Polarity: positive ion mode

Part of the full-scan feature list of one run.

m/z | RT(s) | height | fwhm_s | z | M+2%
184.992 | 663 | 2.8e1 | 13 | - | -
158.966 | 663 | 3.7e1 | 7 | - | -
185.993 | 663 | 9.1e0 | 2 | - | -
102.095 | 664 | 2.0e1 | 7 | - | -
469.241 | 665 | 2.0e1 | 9 | - | -
100.513 | 665 | 2.6e1 | 5 | - | -
128.956 | 665 | 2.3e1 | 18 | - | -
636.207 | 665 | 1.1e1 | 3 | - | -
139.992 | 666 | 3.7e1 | 25 | - | -
535.233 | 666 | 1.1e1 | 5 | - | -
500.288 | 666 | 1.1e1 | 4 | - | -
637.225 | 666 | 1.8e1 | 3 | - | -
480.310 | 667 | 3.6e1 | 7 | - | -
632.211 | 667 | 2.6e1 | 6 | - | -
335.268 | 667 | 1.7e1 | 4 | - | -
348.149 | 667 | 8.1e0 | 8 | - | -
633.206 | 667 | 4.0e1 | 9 | - | -
580.297 | 668 | 4.1e1 | 5 | - | -
488.272 | 668 | 1.1e1 | 4 | - | -
452.251 | 668 | 3.7e1 | 5 | - | -
542.330 | 669 | 2.4e1 | 6 | - | -
186.961 | 669 | 2.0e1 | 4 | - | -
185.988 | 669 | 1.1e1 | 3 | - | -
412.219 | 669 | 2.4e1 | 5 | - | -
288.633 | 670 | 1.6e1 | 3 | - | -
560.177 | 670 | 9.1e0 | 3 | - | -
143.967 | 670 | 2.6e1 | 11 | - | -
241.892 | 670 | 1.9e1 | 4 | - | -
635.209 | 671 | 3.4e1 | 8 | - | -
101.077 | 671 | 1.4e1 | 4 | - | -
158.971 | 671 | 3.8e1 | 7 | - | -
113.023 | 671 | 1.4e1 | 12 | - | -
620.267 | 671 | 9.1e0 | 4 | - | -
115.968 | 672 | 1.8e1 | 5 | - | -
102.098 | 672 | 1.6e1 | 3 | - | -
240.104 | 672 | 1.4e1 | 5 | - | -
602.289 | 672 | 1.0e1 | 5 | - | -
632.207 | 672 | 3.0e1 | 4 | - | -
165.988 | 672 | 1.2e1 | 7 | - | -
117.964 | 673 | 1.2e1 | 9 | - | -
